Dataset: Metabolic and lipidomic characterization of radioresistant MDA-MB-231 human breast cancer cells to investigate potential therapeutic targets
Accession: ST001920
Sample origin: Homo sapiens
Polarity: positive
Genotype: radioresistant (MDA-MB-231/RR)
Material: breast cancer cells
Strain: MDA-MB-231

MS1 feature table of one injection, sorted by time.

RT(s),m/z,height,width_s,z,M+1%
38,758.1,3.1e4,4,-,-
38,1014.0,2.7e4,3,-,-
38,607.1,2.5e4,6,-,-
38,706.4,2.3e4,12,-,-
38,1042.0,2.2e4,8,-,-
38,835.5,2.0e4,3,-,-
38,833.8,2.0e4,5,-,-
38,770.5,2.0e4,3,-,-
38,817.8,3.0e4,3,-,-
38,586.2,2.8e4,9,-,-
38,611.6,2.8e4,3,-,-
38,721.6,2.6e4,2,-,-
38,576.8,2.5e4,15,-,-
38,1009.9,2.2e4,3,-,-
38,986.6,2.1e4,2,-,-
38,623.4,1.9e4,7,-,-
39,796.7,2.9e4,5,-,-
39,625.0,2.7e4,9,-,-
39,821.0,2.5e4,9,-,-
39,687.4,2.3e4,2,-,-
39,746.8,2.2e4,3,-,-
39,822.8,2.6e4,12,-,-
39,615.3,2.3e4,1,-,-
39,834.2,2.2e4,5,-,-
39,769.5,2.1e4,1,-,-
39,799.2,1.9e4,1,-,-
39,640.7,2.1e4,13,-,-
39,876.5,2.1e4,3,-,-
39,1040.6,2.0e4,3,-,-
39,761.1,3.2e4,1,-,-
39,782.6,2.8e4,4,1,74
39,808.5,2.8e4,6,-,-
39,897.0,2.1e4,3,-,-
39,1041.6,2.1e4,6,-,-
39,704.5,2.3e4,9,-,-
39,685.1,2.0e4,5,-,-
39,735.4,2.0e4,2,-,-
39,785.8,3.2e4,4,-,-
39,806.6,2.4e4,10,1,69
39,701.6,2.1e4,5,-,-
39,720.0,2.8e4,1,-,-
39,576.8,2.5e4,7,-,-
39,1028.0,2.1e4,2,-,-
39,835.7,2.0e4,4,-,-
39,809.5,1.9e4,2,-,-
39,804.8,3.3e4,8,-,-
39,895.9,3.1e4,13,-,-
39,822.5,2.9e4,8,-,-
39,754.6,2.6e4,2,-,-
39,641.1,2.5e4,13,-,-
39,598.9,2.5e4,4,1,49
39,832.1,2.1e4,1,-,-
39,631.2,2.1e4,5,-,-
39,839.2,1.9e4,1,-,-
40,746.5,2.9e4,5,-,-
40,508.6,2.7e4,9,-,-
40,704.5,2.5e4,4,-,-
40,612.3,2.3e4,4,-,-
40,638.6,1.9e4,1,-,-
40,600.7,2.0e4,6,-,-
40,626.6,2.2e4,11,-,-
40,836.5,2.2e4,5,1,51
40,1034.3,2.7e4,7,-,-
40,774.5,2.2e4,2,1,69
40,1168.7,2.1e4,3,-,-
40,829.7,2.0e4,4,-,-
40,747.3,2.0e4,2,-,-
40,817.0,3.3e4,6,-,-
40,1034.6,2.6e4,6,-,-
40,592.2,2.5e4,4,-,-
40,628.2,2.4e4,1,-,-
40,775.1,2.4e4,16,-,-
40,633.0,2.3e4,12,-,-
40,689.5,2.0e4,1,-,-
40,770.5,1.9e4,3,-,-
40,615.1,3.2e4,4,-,-
40,826.1,2.5e4,5,-,-
40,686.1,2.4e4,6,-,-
40,810.0,2.0e4,5,-,-
40,773.2,1.9e4,5,-,-
40,768.3,2.9e4,8,-,-
40,627.9,2.4e4,7,-,-
40,746.2,2.1e4,2,-,-
40,595.0,3.3e4,5,1,56
40,832.4,3.2e4,6,-,-
40,759.8,3.1e4,4,-,-
40,895.4,2.6e4,4,-,-
40,593.4,2.4e4,6,-,-
40,772.6,2.4e4,13,-,-
40,780.5,2.3e4,7,-,-
40,706.6,2.3e4,2,-,-
40,685.3,2.0e4,3,-,-
40,921.0,2.0e4,1,-,-
41,730.5,2.6e4,10,-,-
41,805.7,2.1e4,7,-,-
41,614.3,1.9e4,5,-,-
41,782.6,3.3e4,6,-,-
41,532.1,3.2e4,10,-,-
41,785.5,2.5e4,6,-,-
41,764.3,2.4e4,3,-,-
41,830.5,2.1e4,1,1,84
41,628.9,2.0e4,4,-,-
41,986.3,1.9e4,2,-,-
41,610.2,3.3e4,4,-,-
41,594.0,2.8e4,8,-,-
41,814.5,2.6e4,10,-,-
41,896.6,2.4e4,6,1,70
41,626.0,2.4e4,4,-,-
41,796.0,2.2e4,8,-,-
41,607.6,2.1e4,9,-,-
41,744.4,2.0e4,5,-,-
41,809.6,2.0e4,2,-,-
41,783.1,2.0e4,1,-,-
41,778.2,1.9e4,1,1,76
41,1009.6,3.1e4,5,-,-
41,1035.7,2.7e4,8,1,87
41,834.8,2.4e4,8,-,-
41,822.0,2.4e4,1,-,-
41,776.4,2.3e4,4,-,-
41,758.1,2.3e4,2,-,-
41,790.2,2.3e4,21,-,-
41,748.3,2.2e4,8,-,-
41,641.2,2.2e4,5,-,-
41,686.5,2.2e4,5,-,-
41,563.1,3.2e4,9,-,-
41,820.2,3.3e4,3,-,-
41,816.5,3.2e4,4,-,-
41,1037.3,3.0e4,3,-,-
41,624.6,2.9e4,5,-,-
41,586.1,2.9e4,11,-,-
41,806.4,2.8e4,10,-,-
41,798.9,2.6e4,2,-,-
41,774.4,2.2e4,4,-,-
41,772.4,2.1e4,7,-,-
41,617.0,2.1e4,3,-,-
41,648.4,2.0e4,4,-,-
41,685.0,2.0e4,6,-,-
41,849.2,2.0e4,1,-,-
41,639.2,2.0e4,7,-,-
41,718.3,2.0e4,2,-,-
41,812.5,1.9e4,3,-,-
41,827.1,1.9e4,2,-,-
41,841.2,2.3e4,1,-,-
41,663.2,2.2e4,4,-,-
41,731.5,2.1e4,4,-,-
41,624.5,2.0e4,3,-,-
42,612.9,2.7e4,12,-,-
42,630.9,2.2e4,3,1,66
42,686.9,2.2e4,7,-,-
42,706.6,1.9e4,1,-,-
42,703.5,2.9e4,5,-,-
42,612.1,2.5e4,6,-,-
42,1168.1,2.3e4,1,1,59
42,613.3,2.3e4,2,-,-
42,564.9,1.9e4,2,-,-
42,796.6,1.9e4,1,-,-
42,615.8,2.5e4,1,-,-
42,735.5,2.0e4,2,-,-
42,808.4,3.3e4,2,-,-
42,840.8,2.4e4,3,-,-
42,631.0,2.4e4,17,1,62
42,756.6,2.3e4,3,-,-
42,766.3,1.9e4,3,-,-
42,616.3,1.9e4,3,-,-
42,616.9,1.9e4,2,-,-
42,895.3,3.3e4,2,-,-
42,815.1,3.2e4,4,-,-
42,645.3,2.0e4,3,-,-
42,826.4,1.9e4,10,-,-
42,614.6,1.9e4,1,-,-
42,1035.4,2.2e4,6,-,-
42,629.2,2.2e4,2,-,-
42,580.0,2.0e4,11,-,-
42,537.1,2.0e4,7,-,-
42,1033.6,1.9e4,4,-,-
42,719.9,1.9e4,2,-,-
42,785.9,3.3e4,3,-,-
42,578.8,3.2e4,8,-,-
42,839.9,3.2e4,2,-,-
42,798.4,3.1e4,5,-,-
42,895.8,3.1e4,13,1,72
42,1008.8,2.7e4,1,-,-
42,685.0,2.4e4,6,-,-
42,684.1,2.3e4,4,-,-
42,579.3,2.3e4,3,-,-
42,577.8,2.1e4,6,-,-
42,719.6,1.9e4,4,-,-
42,615.0,3.0e4,9,-,-
42,834.5,2.7e4,7,-,-
42,613.2,2.7e4,2,-,-
42,784.9,2.5e4,1,-,-
42,894.5,2.2e4,2,-,-
42,1044.1,2.2e4,2,-,-
42,776.5,2.0e4,1,-,-
43,1069.5,2.7e4,2,-,-
43,830.7,2.2e4,8,-,-
43,607.8,2.1e4,7,-,-
43,1040.9,2.1e4,2,1,88
43,1034.5,2.0e4,7,-,-
43,1043.1,2.0e4,2,-,-
43,842.8,2.0e4,3,-,-
43,1056.7,1.9e4,10,-,-
43,626.8,2.7e4,4,-,-
43,720.8,2.6e4,3,-,-
43,648.8,2.0e4,5,-,-
43,484.9,2.0e4,9,-,-
43,1088.3,2.0e4,1,-,-
43,782.6,3.3e4,4,-,-
43,820.8,2.6e4,12,-,-
43,632.6,2.5e4,7,-,-
43,625.7,2.2e4,8,-,-
43,1036.9,2.1e4,1,-,-
43,704.9,2.0e4,3,-,-
43,684.0,1.9e4,2,-,-
43,532.3,3.5e4,2,-,-
43,754.6,2.4e4,2,-,-
43,750.4,2.0e4,1,-,-
43,584.6,3.1e4,3,-,-
43,706.5,2.1e4,5,-,-
43,746.5,3.4e4,7,-,-
43,758.1,2.8e4,6,-,-
43,792.4,2.6e4,9,-,-
43,592.1,2.1e4,2,-,-
43,628.0,1.9e4,3,-,-
43,986.5,3.0e4,1,1,39
43,814.7,2.9e4,11,-,-
43,810.5,2.8e4,4,1,79
43,1008.6,2.2e4,2,-,-
43,1033.8,2.1e4,6,1,89
43,1019.6,2.1e4,1,-,-
43,766.3,2.1e4,6,-,-
43,799.4,3.2e4,7,-,-
43,609.5,3.1e4,7,-,-
43,897.0,2.4e4,4,-,-
43,841.5,2.0e4,1,-,-
44,895.6,3.1e4,1,-,-
44,808.5,2.8e4,6,-,-
44,780.6,2.2e4,1,-,-
44,791.3,2.1e4,4,-,-
44,617.1,2.0e4,1,-,-
44,1027.5,1.9e4,2,-,-
44,784.7,3.4e4,3,-,-
44,768.5,3.1e4,9,-,-
44,630.9,2.3e4,10,-,-
44,780.4,1.9e4,8,-,-
44,804.8,3.3e4,5,1,66
44,812.4,2.6e4,7,-,-
44,831.7,2.4e4,4,-,-
44,643.2,2.2e4,6,-,-
44,590.6,1.9e4,3,-,-
44,805.1,3.2e4,8,-,-
44,687.4,2.0e4,3,-,-
44,593.9,2.3e4,3,-,-
44,826.7,2.1e4,1,-,-
44,841.9,2.2e4,1,-,-
44,839.3,2.1e4,1,-,-
44,918.9,2.1e4,2,-,-
44,798.7,2.9e4,4,-,-
44,703.5,2.8e4,11,-,-
44,704.4,2.8e4,3,-,-
44,684.3,2.5e4,3,-,-
44,1037.0,2.4e4,3,-,-
44,798.2,2.3e4,3,-,-
44,626.0,2.2e4,3,-,-
44,718.6,1.9e4,2,-,-
44,580.7,1.9e4,3,-,-
44,670.6,1.9e4,2,-,-
44,813.3,1.9e4,2,-,-
44,789.5,2.8e4,5,-,-
44,822.8,2.8e4,15,-,-
44,744.4,2.5e4,9,-,-
44,770.5,2.3e4,4,-,-
44,640.8,2.1e4,9,-,-
44,777.1,2.1e4,4,-,-
44,1037.7,2.0e4,2,-,-
44,774.2,2.0e4,1,-,-
44,630.6,1.9e4,2,-,-
44,894.7,1.9e4,8,-,-
45,592.3,3.2e4,3,-,-
45,1042.3,3.1e4,2,1,77
45,895.2,2.8e4,8,1,87
45,810.5,2.7e4,7,-,-
45,1034.9,2.5e4,6,-,-
45,633.2,2.0e4,1,-,-
45,1056.5,2.0e4,1,1,79
45,1168.3,2.0e4,2,-,-
45,834.0,1.9e4,1,-,-
45,627.0,3.4e4,7,-,-
45,834.8,3.4e4,4,-,-
45,746.2,2.5e4,5,-,-
45,825.1,2.4e4,2,-,-
45,796.3,2.3e4,4,-,-
45,826.6,2.3e4,8,-,-
45,685.0,2.2e4,14,-,-
45,579.5,2.2e4,2,-,-
45,688.4,2.0e4,3,-,-
45,778.2,1.9e4,4,-,-
45,627.7,2.5e4,4,-,-
45,776.6,2.0e4,11,-,-
45,809.3,1.9e4,2,-,-
45,718.4,2.1e4,11,-,-
45,791.0,2.0e4,4,-,-
45,624.2,1.9e4,1,-,-
45,777.5,1.9e4,1,-,-
45,671.2,1.9e4,8,-,-
45,623.3,1.9e4,3,-,-
45,815.3,2.7e4,5,-,-
45,1009.9,2.6e4,2,-,-
45,1037.2,2.0e4,3,-,-
45,846.3,1.9e4,2,-,-
45,824.6,2.9e4,9,-,-
45,756.4,2.1e4,1,-,-
45,809.7,2.0e4,3,1,70
45,815.1,3.1e4,14,-,-
45,821.4,2.6e4,2,-,-
45,750.0,2.4e4,2,-,-
45,1168.3,2.4e4,3,-,-
45,686.1,2.2e4,8,-,-
45,591.1,2.1e4,15,-,-
45,839.5,1.9e4,1,-,-
45,623.7,1.9e4,1,-,-
45,642.8,1.9e4,3,-,-
45,784.5,3.2e4,6,1,62
45,733.5,3.2e4,4,-,-
45,592.6,3.1e4,5,-,-
45,817.5,2.9e4,5,-,-
45,895.0,2.4e4,1,-,-
45,683.9,2.2e4,6,-,-
45,1042.5,2.2e4,2,1,69
45,707.5,2.2e4,5,-,-
45,840.5,2.0e4,12,-,-
45,671.2,1.9e4,2,-,-
45,595.8,1.9e4,4,-,-
45,721.0,1.9e4,2,-,-
45,810.5,2.8e4,3,-,-
45,896.5,2.6e4,8,-,-
45,1039.0,2.2e4,2,-,-
45,606.9,2.2e4,8,-,-
45,783.7,2.1e4,2,-,-
45,766.4,2.0e4,10,1,66
45,835.5,1.9e4,4,-,-
45,851.6,1.9e4,1,-,-
45,639.9,1.9e4,4,-,-
45,693.2,1.9e4,1,1,52
46,985.4,3.1e4,6,1,77
46,1008.9,2.6e4,3,-,-
46,612.9,2.3e4,8,-,-
46,623.0,2.2e4,14,-,-
46,748.6,2.1e4,5,-,-
46,1072.5,2.0e4,3,-,-
46,831.2,1.9e4,3,-,-
46,578.4,3.0e4,7,-,-
46,576.3,2.3e4,11,-,-
46,593.6,2.1e4,3,-,-
46,616.8,2.1e4,7,-,-
46,508.7,2.6e4,7,-,-
46,612.9,2.3e4,3,-,-
46,734.1,2.1e4,3,-,-
46,850.5,2.0e4,11,-,-
46,808.2,3.6e4,2,1,74
46,782.5,3.5e4,6,1,78
46,703.6,3.3e4,8,-,-
46,759.0,2.7e4,2,-,-
46,563.2,2.7e4,14,-,-
46,833.9,2.5e4,5,-,-
46,825.4,2.0e4,6,-,-
46,759.3,3.4e4,2,-,-
46,1036.5,2.5e4,18,-,-
46,595.8,2.5e4,9,-,-
46,838.5,2.5e4,7,1,56
46,1036.8,2.3e4,3,-,-
46,797.9,2.2e4,3,-,-
46,624.2,2.2e4,9,-,-
46,984.7,2.0e4,2,-,-
46,820.6,3.0e4,1,-,-
46,677.1,2.4e4,2,-,-
46,985.4,2.1e4,5,1,86
46,841.3,2.0e4,2,-,-
46,841.8,2.0e4,2,-,-
46,897.3,2.0e4,5,-,-
46,944.3,1.9e4,1,-,-
46,615.2,3.0e4,7,-,-
46,832.1,2.6e4,7,-,-
46,834.0,2.6e4,20,-,-
46,730.5,2.0e4,6,-,-
46,735.6,1.9e4,1,-,-
46,742.4,1.9e4,7,-,-
46,815.6,1.9e4,7,-,-
46,823.1,3.3e4,3,-,-
46,610.2,3.3e4,7,-,-
46,821.1,3.0e4,10,-,-
46,687.1,2.3e4,7,-,-
46,744.4,2.2e4,3,-,-
46,1036.6,1.9e4,1,1,71
46,814.2,1.9e4,3,-,-
47,758.2,3.1e4,3,-,-
47,609.3,2.9e4,3,-,-
47,816.6,2.7e4,4,-,-
47,796.6,2.6e4,12,-,-
47,790.5,2.5e4,10,-,-
